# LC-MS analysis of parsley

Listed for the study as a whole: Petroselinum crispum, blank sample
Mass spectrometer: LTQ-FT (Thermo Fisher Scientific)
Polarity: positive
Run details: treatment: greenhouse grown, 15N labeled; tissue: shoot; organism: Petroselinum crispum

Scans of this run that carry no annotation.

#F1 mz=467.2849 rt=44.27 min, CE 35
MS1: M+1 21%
[251.1070,37]
[269.1743,185]
[287.2000,174]
[301.1988,31]
[305.1525,999]
[313.1884,140]
[407.2206,30]
[423.1960,73]
[431.1736,28]
[439.2341,59]
[449.2438,252]

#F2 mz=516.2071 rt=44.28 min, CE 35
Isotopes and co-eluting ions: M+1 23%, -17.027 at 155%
[239.0959,109]
[299.9756,107]
[309.2617,122]
[334.7567,143]
[335.7398,187]
[369.1530,642]
[386.9859,782]
[441.1339,208]
[473.1431,842]
[481.1409,114]
[482.1988,274]
[489.3038,83]
[499.1398,962]
[499.8621,999]

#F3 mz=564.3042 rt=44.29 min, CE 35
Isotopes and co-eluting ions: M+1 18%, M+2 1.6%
[191.0749,26]
[235.0174,46]
[249.0323,38]
[278.9866,28]
[293.1437,33]
[323.0806,23]
[335.0696,22]
[337.1178,35]
[378.9403,25]
[468.9564,35]
[483.0676,37]
[510.9198,999]
[528.8736,41]
[546.2085,34]

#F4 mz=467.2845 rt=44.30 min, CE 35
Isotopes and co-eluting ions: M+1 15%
[251.1242,33]
[269.2392,169]
[287.1506,170]
[301.2641,22]
[305.1479,999]
[313.2250,80]
[423.2392,63]
[449.2737,129]

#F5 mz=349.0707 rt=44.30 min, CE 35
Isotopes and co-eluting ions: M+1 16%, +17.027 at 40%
[244.3203,86]
[245.0326,999]

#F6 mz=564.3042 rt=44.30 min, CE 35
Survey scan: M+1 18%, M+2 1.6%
[235.0309,28]
[249.1660,31]
[279.1631,22]
[293.0186,26]
[337.0740,27]
[378.9266,24]
[469.0054,35]
[483.0830,28]
[510.4556,149]
[511.0834,999]
[512.0831,103]
[528.1330,37]
[528.8992,72]
[546.1458,37]

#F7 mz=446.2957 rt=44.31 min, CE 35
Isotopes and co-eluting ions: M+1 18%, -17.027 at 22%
[323.0211,24]
[327.2558,24]
[429.1612,999]

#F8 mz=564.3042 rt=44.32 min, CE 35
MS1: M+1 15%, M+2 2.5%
[235.0521,32]
[249.1198,30]
[278.9530,24]
[293.0574,22]
[337.0690,22]
[469.0539,21]
[483.0801,21]
[510.9393,999]
[512.0508,135]
[528.6593,86]
[546.2039,38]

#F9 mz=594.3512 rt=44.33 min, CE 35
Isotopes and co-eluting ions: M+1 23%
[191.0247,74]
[234.9833,76]
[278.9783,71]
[323.1006,38]
[367.0878,44]
[499.0314,75]
[541.0966,999]

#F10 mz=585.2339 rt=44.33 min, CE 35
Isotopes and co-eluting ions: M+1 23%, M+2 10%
[527.3417,38]
[567.2956,999]

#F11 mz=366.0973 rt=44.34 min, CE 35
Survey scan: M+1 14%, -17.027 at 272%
[203.0483,129]
[204.0875,94]
[218.1707,167]
[222.0811,134]
[242.0764,154]
[263.0349,603]
[294.3225,288]
[307.0786,171]
[333.7431,211]
[335.2776,182]
[337.7727,154]
[347.3370,274]
[348.1564,999]
[357.1295,680]

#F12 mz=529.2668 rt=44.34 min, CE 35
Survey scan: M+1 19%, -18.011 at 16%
[263.1812,102]
[281.0385,104]
[319.2846,103]
[329.0661,248]
[363.2657,83]
[367.2988,245]
[391.3142,105]
[416.9940,107]
[441.1802,81]
[471.2180,119]
[483.2347,153]
[485.3534,619]
[492.7207,114]
[511.2324,999]

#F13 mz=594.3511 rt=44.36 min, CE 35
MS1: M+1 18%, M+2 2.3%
[190.9968,66]
[235.0211,71]
[278.9861,62]
[323.0421,42]
[367.0292,40]
[498.6030,21]
[499.2197,53]
[541.0159,999]

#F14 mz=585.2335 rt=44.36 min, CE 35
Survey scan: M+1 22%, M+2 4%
[527.3013,46]
[567.2708,999]

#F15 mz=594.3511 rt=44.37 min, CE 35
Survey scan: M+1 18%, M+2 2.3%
[191.0227,28]
[234.9461,43]
[271.2083,29]
[322.8730,25]
[324.0799,22]
[368.0413,29]
[431.0073,84]
[499.9009,73]
[542.0103,999]
[551.3539,26]
[577.2874,90]

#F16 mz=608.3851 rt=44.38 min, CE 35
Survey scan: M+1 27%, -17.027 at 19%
[517.2684,211]
[591.1210,999]

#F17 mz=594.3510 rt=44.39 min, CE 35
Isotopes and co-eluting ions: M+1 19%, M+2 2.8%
[191.0204,41]
[235.0343,37]
[235.9333,34]
[279.1500,48]
[279.9436,45]
[322.8084,28]
[323.9561,35]
[368.1736,30]
[431.0817,63]
[499.0507,25]
[500.0654,99]
[541.5331,267]
[542.2426,999]
[577.2919,43]

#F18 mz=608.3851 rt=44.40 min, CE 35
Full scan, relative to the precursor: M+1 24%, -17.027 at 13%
[427.2543,21]
[517.1794,222]
[591.1299,999]

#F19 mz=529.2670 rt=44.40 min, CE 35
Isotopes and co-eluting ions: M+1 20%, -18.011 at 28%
[280.9701,155]
[283.0804,119]
[335.1190,116]
[365.1887,236]
[432.0394,95]
[443.1940,108]
[463.1543,217]
[464.3850,97]
[485.2432,486]
[493.3945,159]
[497.0331,103]
[511.0880,999]
[511.8925,158]
[513.0888,157]

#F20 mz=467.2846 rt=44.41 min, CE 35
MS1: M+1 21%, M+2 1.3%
[252.2911,50]
[269.1484,72]
[270.2037,251]
[287.1437,116]
[288.2379,369]
[305.1392,503]
[306.1505,999]
[376.1664,26]
[432.0068,33]
[440.2127,26]
[450.3655,197]
[459.0717,44]

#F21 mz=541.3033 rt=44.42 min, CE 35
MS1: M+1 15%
[190.9648,176]
[234.8392,130]
[279.0130,83]
[322.9283,83]
[379.4093,51]
[401.1744,64]
[479.3405,64]
[497.1587,528]
[499.3566,46]
[505.2355,105]
[509.2947,44]
[515.6890,44]
[522.7089,96]
[523.3286,999]

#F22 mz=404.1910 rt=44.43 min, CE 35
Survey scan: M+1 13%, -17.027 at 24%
[211.2608,252]
[315.0667,287]
[316.0019,999]
[316.9565,641]
[318.1991,320]
[318.9610,221]
[340.8040,328]
[341.7898,271]
[343.3481,390]
[344.1750,408]
[362.4232,220]
[376.2422,339]
[386.2183,736]
[394.7037,403]

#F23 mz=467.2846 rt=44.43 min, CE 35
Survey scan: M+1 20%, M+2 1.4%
[252.2883,53]
[269.2639,96]
[270.1833,187]
[287.1737,126]
[288.1766,285]
[289.0582,26]
[305.1961,533]
[306.1582,999]
[424.1650,54]
[432.3888,37]
[440.4899,25]
[450.2700,153]
[451.2559,26]
[459.1406,27]

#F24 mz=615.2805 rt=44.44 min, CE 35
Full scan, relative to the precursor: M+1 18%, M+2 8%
[439.3248,72]
[571.3823,28]
[597.3686,999]

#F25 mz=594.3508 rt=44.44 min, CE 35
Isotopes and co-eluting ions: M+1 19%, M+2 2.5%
[191.0826,37]
[192.1770,21]
[193.0393,25]
[234.9378,30]
[236.0905,20]
[237.0394,35]
[280.9871,35]
[324.9766,23]
[432.1933,35]
[501.1490,76]
[541.1279,66]
[542.4963,218]
[543.1415,999]

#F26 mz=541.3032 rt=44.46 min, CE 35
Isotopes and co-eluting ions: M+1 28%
[190.9874,185]
[234.9502,65]
[275.1980,59]
[279.0750,44]
[293.3271,54]
[365.3417,41]
[379.0260,62]
[455.2696,44]
[460.0622,73]
[479.2888,50]
[497.2676,266]
[499.1378,96]
[523.2510,999]
[524.1599,55]

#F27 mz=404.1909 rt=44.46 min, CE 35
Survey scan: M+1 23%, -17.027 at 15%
[183.0809,403]
[311.1541,233]
[315.1039,500]
[315.9551,559]
[317.1855,708]
[318.0868,999]
[319.0845,317]
[323.3369,142]
[331.2650,247]
[341.6537,170]
[358.2854,240]
[359.1811,150]
[372.1674,200]
[386.3442,266]

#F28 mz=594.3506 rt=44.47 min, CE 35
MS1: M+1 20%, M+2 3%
[190.9552,34]
[193.0091,47]
[235.1163,27]
[236.0605,21]
[236.9971,29]
[278.9811,34]
[279.9569,21]
[280.9038,29]
[324.9656,44]
[369.0150,43]
[501.0146,85]
[541.1136,65]
[542.5135,290]
[543.2017,999]

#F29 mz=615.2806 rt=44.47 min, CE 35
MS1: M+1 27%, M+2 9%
[439.2094,86]
[452.7850,39]
[541.7490,20]
[586.6030,25]
[597.3521,999]
[598.3675,25]

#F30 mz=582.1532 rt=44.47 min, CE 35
[287.0468,802]
[288.0670,999]
[449.0818,98]
[450.1299,397]

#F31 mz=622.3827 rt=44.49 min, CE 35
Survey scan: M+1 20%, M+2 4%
[191.1105,234]
[235.0126,243]
[278.9911,187]
[320.9212,22]
[322.8647,94]
[367.0118,92]
[411.0677,32]
[499.0716,144]
[541.0700,999]
[604.4824,37]
[605.2930,23]

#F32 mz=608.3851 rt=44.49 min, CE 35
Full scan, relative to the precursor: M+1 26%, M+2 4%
[271.1075,337]
[305.2737,50]
[353.6747,114]
[384.0630,88]
[433.3182,64]
[518.2143,100]
[541.9880,57]
[547.4550,75]
[565.4062,133]
[573.4649,51]
[577.2473,51]
[579.0803,214]
[591.3695,520]
[592.1783,999]

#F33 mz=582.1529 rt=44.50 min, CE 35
[287.0618,782]
[288.1641,999]
[449.0115,95]
[450.0681,389]

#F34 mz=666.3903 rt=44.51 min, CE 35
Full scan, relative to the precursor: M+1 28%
[235.0933,40]
[279.0812,30]
[309.1182,29]
[323.0987,40]
[353.0162,33]
[367.2031,36]
[411.0937,24]
[418.2393,25]
[561.0875,24]
[603.1832,35]
[605.3474,27]
[631.1756,123]
[648.5909,112]
[649.2816,999]

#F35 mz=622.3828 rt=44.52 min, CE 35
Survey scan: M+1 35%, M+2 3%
[189.0352,22]
[191.0395,266]
[234.9957,210]
[278.9917,183]
[323.0021,104]
[367.0695,80]
[410.8691,22]
[498.9988,102]
[540.4315,103]
[541.0921,999]
[604.4322,48]

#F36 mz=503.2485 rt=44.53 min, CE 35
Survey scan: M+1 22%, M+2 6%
[174.8973,105]
[191.0577,113]
[291.1874,94]
[311.0713,170]
[323.1452,414]
[341.2140,179]
[345.0592,100]
[457.1814,107]
[459.2511,259]
[467.4178,135]
[468.3024,234]
[485.1314,999]
[486.1665,86]
[494.0506,82]

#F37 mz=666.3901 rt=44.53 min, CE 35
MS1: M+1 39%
[234.9978,32]
[279.0491,29]
[309.1514,24]
[323.1666,33]
[367.1047,28]
[455.1415,24]
[605.2792,26]
[631.3395,91]
[649.1682,999]

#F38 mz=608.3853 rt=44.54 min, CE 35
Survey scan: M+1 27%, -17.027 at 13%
[270.9398,154]
[279.9289,33]
[330.9952,32]
[339.2987,28]
[354.3449,39]
[433.0280,48]
[447.3112,34]
[518.0736,322]
[541.8639,32]
[549.2729,26]
[579.2169,29]
[582.1927,29]
[591.1724,272]
[592.3015,999]

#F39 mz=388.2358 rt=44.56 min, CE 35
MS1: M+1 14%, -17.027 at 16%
[174.9176,141]
[226.1808,122]
[257.1487,82]
[301.3335,73]
[315.1991,73]
[329.4045,82]
[341.2438,122]
[342.2927,178]
[353.0971,999]
[360.0323,116]
[370.2442,235]
[371.0235,236]
[373.0627,81]
[379.1187,187]

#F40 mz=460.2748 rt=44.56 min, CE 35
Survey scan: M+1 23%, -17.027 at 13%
[147.0721,59]
[191.0114,56]
[234.9316,94]
[279.0564,61]
[323.0214,79]
[341.1268,31]
[366.9253,26]
[396.9545,142]
[443.0901,999]

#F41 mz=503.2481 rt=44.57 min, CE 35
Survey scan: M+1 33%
[305.2595,52]
[311.0480,166]
[323.1743,284]
[335.1784,68]
[339.2930,58]
[341.2891,132]
[371.0611,137]
[455.2978,72]
[457.2202,78]
[459.3428,130]
[467.4962,143]
[468.4635,88]
[485.2424,999]
[486.2571,71]

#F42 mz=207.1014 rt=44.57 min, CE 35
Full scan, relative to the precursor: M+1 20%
[147.0949,24]
[150.9803,65]
[175.0157,148]
[176.0696,999]
[177.1260,143]
[179.0609,79]
[191.9929,159]

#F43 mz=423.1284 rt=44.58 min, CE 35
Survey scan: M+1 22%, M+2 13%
[175.0606,213]
[228.9912,204]
[231.1437,220]
[243.2592,132]
[245.2653,129]
[261.1870,900]
[349.3201,218]
[363.3549,194]
[377.2061,264]
[380.2469,202]
[391.1038,152]
[395.2530,394]
[405.2090,999]
[414.1728,134]

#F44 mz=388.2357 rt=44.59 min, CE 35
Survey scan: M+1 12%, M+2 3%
[208.9479,22]
[226.1492,49]
[279.8803,39]
[311.3433,49]
[313.8099,26]
[340.1248,37]
[342.1783,23]
[353.0314,999]
[358.7888,22]
[361.1874,41]
[370.2442,85]
[371.2610,118]

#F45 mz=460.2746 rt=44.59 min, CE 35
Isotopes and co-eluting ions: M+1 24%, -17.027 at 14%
[147.0464,59]
[190.8543,63]
[235.0443,93]
[279.1148,65]
[323.0371,79]
[341.2781,34]
[367.1322,33]
[396.4781,33]
[397.1309,120]
[443.1256,999]

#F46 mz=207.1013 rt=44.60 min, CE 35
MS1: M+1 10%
[147.0771,27]
[150.9866,58]
[175.0178,148]
[176.0581,999]
[177.1076,154]
[179.1514,87]
[189.1150,26]
[192.0453,166]

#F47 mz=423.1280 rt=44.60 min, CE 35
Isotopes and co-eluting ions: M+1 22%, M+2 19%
[179.1102,67]
[243.1308,79]
[244.9564,208]
[261.1837,476]
[281.2650,66]
[301.2081,89]
[311.2817,73]
[364.3864,144]
[368.1683,101]
[395.8173,109]
[404.4111,70]
[405.2947,999]
[408.1562,67]
[409.1707,188]

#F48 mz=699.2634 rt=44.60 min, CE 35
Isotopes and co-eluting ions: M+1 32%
[309.2164,262]
[311.2106,69]
[323.0426,108]
[537.1695,101]
[584.5969,91]
[585.2098,999]
[586.1564,168]
[626.9684,256]
[655.1616,84]
[663.3060,73]
[667.1667,187]
[680.2681,544]
[681.2486,965]
[682.2969,78]

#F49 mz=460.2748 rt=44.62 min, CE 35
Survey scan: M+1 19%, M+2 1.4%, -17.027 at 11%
[147.0368,58]
[190.8983,56]
[191.8747,35]
[235.0000,85]
[236.0668,48]
[279.1021,59]
[280.0501,42]
[323.0503,32]
[324.0829,69]
[342.2904,29]
[397.1155,52]
[397.9243,146]
[444.2375,999]

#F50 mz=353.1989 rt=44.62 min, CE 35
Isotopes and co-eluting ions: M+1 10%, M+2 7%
[102.9635,342]
[135.0151,857]
[145.0866,285]
[146.9500,999]
[179.0696,456]
[189.1071,381]
[191.0242,393]
[203.0217,548]
[222.9677,380]
[233.0829,125]
[235.0448,580]
[321.2210,321]
[335.2418,547]
[338.0869,210]

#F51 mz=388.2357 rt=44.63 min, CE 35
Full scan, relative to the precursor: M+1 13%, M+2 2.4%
[167.0987,90]
[191.0944,101]
[227.1592,64]
[230.8760,91]
[301.1450,135]
[322.7745,87]
[328.3787,98]
[345.2516,102]
[353.1153,326]
[354.0887,999]
[357.1579,103]
[366.8137,149]
[370.9762,615]
[371.6895,160]

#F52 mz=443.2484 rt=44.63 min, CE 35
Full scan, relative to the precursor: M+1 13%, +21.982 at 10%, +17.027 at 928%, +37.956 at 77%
[147.0091,736]
[191.0634,550]
[205.0843,582]
[234.9995,999]
[279.0307,609]
[295.0062,298]
[297.1932,241]
[321.0699,301]
[323.1773,485]
[341.2198,333]
[367.1784,233]
[396.4610,367]
[397.1487,854]
[425.2100,479]

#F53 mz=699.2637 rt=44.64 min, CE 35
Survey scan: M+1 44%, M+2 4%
[309.2207,130]
[323.0032,100]
[523.2748,107]
[585.1033,881]
[586.1310,189]
[611.3272,109]
[613.1566,102]
[626.9358,323]
[655.2900,180]
[663.3677,108]
[666.1848,182]
[667.2433,158]
[680.3071,579]
[681.2922,999]

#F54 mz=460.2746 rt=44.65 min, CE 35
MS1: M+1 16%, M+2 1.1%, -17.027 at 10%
[146.9992,64]
[190.8701,52]
[192.0360,34]
[235.0912,55]
[236.0290,43]
[279.0811,52]
[280.1312,41]
[323.2150,41]
[324.0690,47]
[342.2478,28]
[396.9055,46]
[397.9588,168]
[443.4092,326]
[444.2851,999]

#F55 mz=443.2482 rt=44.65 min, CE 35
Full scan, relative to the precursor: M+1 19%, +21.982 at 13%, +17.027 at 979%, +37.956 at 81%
[147.0183,999]
[190.9082,621]
[205.1107,479]
[207.0586,160]
[209.1837,164]
[235.0014,964]
[279.1245,571]
[295.0124,248]
[297.3536,196]
[321.2195,227]
[323.0746,664]
[341.0922,267]
[397.1374,972]
[425.1451,440]

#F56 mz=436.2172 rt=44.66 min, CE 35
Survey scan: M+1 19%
[206.0533,201]
[226.2689,337]
[260.1765,232]
[273.0031,325]
[366.7404,145]
[376.4201,398]
[378.3347,680]
[393.3973,187]
[408.1667,320]
[409.3191,999]
[418.3327,332]
[421.4843,368]
[422.1138,154]
[427.2714,211]

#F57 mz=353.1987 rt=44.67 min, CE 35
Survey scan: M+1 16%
[102.9856,295]
[134.9853,809]
[146.9892,999]
[179.0990,170]
[189.1433,181]
[190.9534,255]
[202.9422,204]
[223.0677,331]
[234.9632,541]
[266.8548,112]
[309.2301,137]
[310.8667,225]
[321.0831,125]
[335.1558,614]

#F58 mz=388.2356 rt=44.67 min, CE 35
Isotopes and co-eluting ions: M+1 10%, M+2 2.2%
[189.0261,126]
[227.0035,156]
[285.0460,85]
[325.1654,82]
[335.4161,87]
[347.3246,132]
[354.1531,980]
[357.1398,109]
[362.1941,112]
[365.1260,91]
[371.1125,999]
[372.1724,167]
[375.1851,187]
[379.6980,278]

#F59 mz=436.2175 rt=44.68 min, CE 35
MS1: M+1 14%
[273.9734,614]
[275.1447,431]
[307.1618,235]
[348.4114,225]
[360.2743,315]
[387.0064,224]
[391.2876,258]
[394.1058,558]
[405.0857,240]
[409.1026,501]
[418.1235,999]
[419.4279,320]
[421.5146,373]
[427.9999,397]

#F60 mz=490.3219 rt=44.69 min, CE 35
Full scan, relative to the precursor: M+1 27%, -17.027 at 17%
[147.0493,23]
[177.1072,23]
[309.0029,23]
[385.2500,26]
[429.2730,23]
[473.1324,999]

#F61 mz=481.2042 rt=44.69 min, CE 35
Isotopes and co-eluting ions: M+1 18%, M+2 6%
[423.2617,999]
[463.2595,36]

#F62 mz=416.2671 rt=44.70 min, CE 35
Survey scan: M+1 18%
[178.1206,315]
[276.2697,203]
[301.1577,310]
[314.9764,171]
[330.2742,518]
[353.0919,999]
[358.1331,366]
[371.0042,761]
[372.1016,359]
[387.8125,422]
[389.1910,376]
[396.9673,176]
[398.2044,236]
[399.4066,428]

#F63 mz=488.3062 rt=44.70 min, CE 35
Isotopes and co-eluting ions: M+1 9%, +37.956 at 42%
[146.9449,189]
[190.8521,180]
[207.0591,48]
[235.0472,296]
[279.1527,150]
[295.0648,98]
[309.1626,36]
[322.9598,162]
[341.2182,52]
[396.4037,50]
[397.0953,251]
[443.1089,999]
[470.1844,42]
[479.2186,53]

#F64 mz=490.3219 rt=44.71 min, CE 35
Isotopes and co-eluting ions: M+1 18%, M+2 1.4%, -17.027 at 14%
[146.9869,25]
[177.0957,22]
[309.0650,21]
[385.2361,26]
[473.1679,999]

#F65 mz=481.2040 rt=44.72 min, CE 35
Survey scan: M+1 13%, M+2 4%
[423.2061,999]
[463.3171,29]

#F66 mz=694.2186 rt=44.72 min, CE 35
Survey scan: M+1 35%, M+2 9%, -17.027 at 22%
[205.0580,106]
[212.9694,171]
[230.9542,220]
[247.1283,282]
[273.0575,196]
[289.1594,264]
[339.0324,267]
[357.0169,204]
[375.1413,126]
[393.1205,216]
[424.9633,162]
[443.0426,519]
[460.9816,999]
[478.9366,565]

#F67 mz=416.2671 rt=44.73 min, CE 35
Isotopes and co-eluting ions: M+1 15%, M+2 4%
[201.2235,114]
[235.0967,162]
[340.0986,88]
[346.9669,60]
[349.2762,35]
[352.8959,999]
[369.3172,23]
[372.2729,58]
[373.0912,89]
[379.9397,54]
[388.0266,91]
[389.0998,31]
[398.2528,185]
[399.1375,110]

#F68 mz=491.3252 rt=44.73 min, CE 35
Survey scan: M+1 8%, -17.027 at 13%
[147.0450,24]
[430.2281,25]
[473.4164,263]
[474.2215,999]

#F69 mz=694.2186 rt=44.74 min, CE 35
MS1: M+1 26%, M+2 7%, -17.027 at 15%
[212.9087,170]
[230.9280,202]
[247.0846,349]
[271.1274,122]
[272.9986,197]
[289.1289,280]
[338.9920,295]
[356.9529,223]
[393.1178,236]
[425.0410,223]
[443.0988,539]
[460.4790,183]
[461.1240,999]
[478.8795,624]

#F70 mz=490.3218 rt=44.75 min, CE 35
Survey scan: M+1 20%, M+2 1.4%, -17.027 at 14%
[474.1387,999]

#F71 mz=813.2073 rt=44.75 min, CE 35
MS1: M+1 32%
[271.1203,529]
[313.1741,25]
[403.1901,53]
[433.1182,69]
[519.0347,999]
[565.1266,59]
[627.1634,32]
[645.1602,87]
[651.0881,701]
[663.1226,206]
[681.1890,128]
[777.0711,40]
[795.0972,284]

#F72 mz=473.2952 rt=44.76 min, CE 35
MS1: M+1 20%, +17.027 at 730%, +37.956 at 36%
[147.0121,999]
[177.1078,973]
[221.0722,490]
[253.1051,151]
[265.2047,391]
[309.0439,464]
[321.0258,162]
[341.1575,194]
[353.0717,257]
[366.9777,261]
[385.2252,623]
[413.1403,212]
[429.2203,787]
[455.1980,412]

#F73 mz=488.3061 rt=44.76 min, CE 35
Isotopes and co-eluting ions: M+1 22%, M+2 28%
[147.0373,170]
[190.9261,168]
[234.9495,262]
[251.1158,40]
[253.1328,40]
[278.9262,127]
[295.1568,51]
[309.0948,46]
[323.0424,127]
[339.1847,35]
[341.2343,63]
[396.9427,315]
[443.1206,999]
[470.2655,48]

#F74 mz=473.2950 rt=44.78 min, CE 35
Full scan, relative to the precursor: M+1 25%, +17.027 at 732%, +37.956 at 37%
[146.9567,971]
[177.0696,999]
[191.0446,264]
[221.1350,419]
[234.8154,205]
[265.0797,541]
[309.0467,415]
[322.8785,189]
[341.2625,212]
[353.1294,262]
[367.0110,180]
[385.2390,708]
[429.1526,835]
[455.1086,424]

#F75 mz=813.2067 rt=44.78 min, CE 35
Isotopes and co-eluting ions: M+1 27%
[271.0230,542]
[313.2061,39]
[403.1523,67]
[433.1310,42]
[519.1556,999]
[565.0616,56]
[627.2016,44]
[645.2291,127]
[651.1791,758]
[663.0726,284]
[681.1790,162]
[759.2161,30]
[777.1273,56]
[795.0664,395]

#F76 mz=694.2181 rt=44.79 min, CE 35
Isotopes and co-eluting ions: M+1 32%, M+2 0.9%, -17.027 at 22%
[212.9706,168]
[231.1113,147]
[247.0249,362]
[273.0875,156]
[289.0790,270]
[338.9992,342]
[357.0196,234]
[375.0004,156]
[392.9045,275]
[425.0630,185]
[442.9374,552]
[461.0357,999]
[462.0458,275]
[478.8957,761]

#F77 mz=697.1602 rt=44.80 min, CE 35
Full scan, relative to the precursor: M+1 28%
[273.1356,144]
[315.0918,200]
[317.1331,999]
[461.9886,123]
[463.0095,241]
[479.0596,278]
[485.0206,135]
[491.0059,172]
[503.1003,472]
[521.0168,281]
[565.1335,153]
[660.9159,205]
[678.2576,267]
[679.2611,674]

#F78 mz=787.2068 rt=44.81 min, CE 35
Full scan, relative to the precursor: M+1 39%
[287.0105,999]
[317.1284,84]
[321.0873,57]
[329.1035,137]
[339.0364,657]
[431.0677,42]
[449.0852,854]
[479.0530,80]
[594.6683,47]
[595.3519,162]
[607.2584,50]
[625.0755,257]
[755.4053,55]
[769.3779,63]

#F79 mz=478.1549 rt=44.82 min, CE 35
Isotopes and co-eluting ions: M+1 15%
[213.0694,679]
[222.9946,74]
[249.0882,59]
[312.0222,275]
[329.3018,474]
[330.2820,999]
[346.2578,65]
[348.2143,270]
[392.9394,69]
[402.1650,170]
[434.5219,64]
[443.0489,66]
[459.4702,212]
[460.4138,318]

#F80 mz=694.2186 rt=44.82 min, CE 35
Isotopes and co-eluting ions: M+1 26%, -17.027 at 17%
[212.9520,195]
[231.0939,181]
[247.0900,360]
[273.0561,161]
[289.1046,284]
[339.0716,297]
[356.9380,244]
[393.0768,240]
[424.9688,226]
[443.0583,683]
[460.2840,170]
[461.0077,999]
[462.0687,243]
[478.9755,708]

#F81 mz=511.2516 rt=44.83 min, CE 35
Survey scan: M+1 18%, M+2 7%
[263.1473,598]
[282.0605,78]
[331.2004,199]
[341.2379,89]
[349.1922,505]
[383.4031,73]
[433.5169,73]
[449.2392,108]
[453.0933,94]
[465.4656,129]
[467.2830,167]
[475.2009,85]
[480.8940,76]
[493.1781,999]

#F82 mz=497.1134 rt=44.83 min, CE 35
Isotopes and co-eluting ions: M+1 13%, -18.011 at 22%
[226.9322,39]
[249.1281,54]
[301.3741,38]
[334.0357,90]
[335.2019,59]
[375.0781,69]
[411.2746,90]
[439.2346,218]
[452.1602,102]
[453.2688,999]
[461.2051,71]
[465.4936,40]
[478.6765,130]
[479.3563,369]

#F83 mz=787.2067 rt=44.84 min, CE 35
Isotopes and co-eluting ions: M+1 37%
[287.0835,999]
[317.1120,135]
[321.2124,73]
[329.1731,156]
[339.0379,633]
[431.1813,37]
[448.9924,820]
[479.0910,100]
[501.0138,33]
[595.3732,178]
[607.0382,51]
[625.0910,285]
[755.1883,33]
[768.7510,49]

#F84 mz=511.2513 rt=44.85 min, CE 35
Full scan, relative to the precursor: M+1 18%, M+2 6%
[245.1922,80]
[263.1944,669]
[295.2177,91]
[331.0703,120]
[347.2964,81]
[349.3738,140]
[381.0908,81]
[413.2311,92]
[429.2570,145]
[442.8008,71]
[446.8041,73]
[449.2162,92]
[467.2637,326]
[493.1364,999]

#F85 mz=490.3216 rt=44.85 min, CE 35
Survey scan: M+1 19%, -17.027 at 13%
[475.0739,999]

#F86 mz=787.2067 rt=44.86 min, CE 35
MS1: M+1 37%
[287.0416,999]
[288.1253,760]
[317.1588,321]
[329.0379,181]
[330.1041,171]
[339.0900,495]
[340.1391,597]
[449.0620,750]
[450.1612,692]
[595.4236,302]
[596.3619,575]
[625.2412,212]
[626.0278,423]
[770.2830,193]

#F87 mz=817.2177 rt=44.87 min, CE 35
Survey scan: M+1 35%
[263.2241,40]
[287.1495,999]
[329.0923,183]
[351.1566,118]
[353.2217,46]
[369.0203,758]
[431.2635,54]
[448.9918,684]
[636.9690,69]
[654.6559,164]
[655.2712,179]
[781.1027,40]
[798.2882,124]
[799.1946,211]

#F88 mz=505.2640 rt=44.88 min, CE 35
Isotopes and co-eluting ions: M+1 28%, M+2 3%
[178.1904,178]
[265.2372,142]
[325.0786,215]
[329.1808,170]
[335.3313,153]
[343.2529,160]
[373.2598,485]
[443.1792,243]
[446.7560,168]
[461.2530,145]
[469.2750,349]
[473.1346,315]
[474.2086,571]
[487.2042,999]

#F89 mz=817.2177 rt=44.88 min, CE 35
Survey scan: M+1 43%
[287.0568,999]
[317.3259,38]
[329.1309,141]
[351.0532,148]
[369.0365,613]
[431.1860,73]
[449.1213,776]
[478.3682,49]
[637.0856,56]
[640.5452,55]
[655.0758,334]
[784.3644,34]
[798.2343,89]
[799.1871,147]

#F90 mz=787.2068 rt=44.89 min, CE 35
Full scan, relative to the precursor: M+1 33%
[287.0571,999]
[288.1745,449]
[317.0740,264]
[318.2010,101]
[330.1892,128]
[339.0828,407]
[340.0641,321]
[359.1544,98]
[449.2094,536]
[450.1124,665]
[479.1538,135]
[595.3015,309]
[596.3787,692]
[625.9371,324]

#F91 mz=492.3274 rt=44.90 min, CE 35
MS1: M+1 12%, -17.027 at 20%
[431.3230,25]
[456.9905,20]
[474.3902,126]
[475.1928,999]
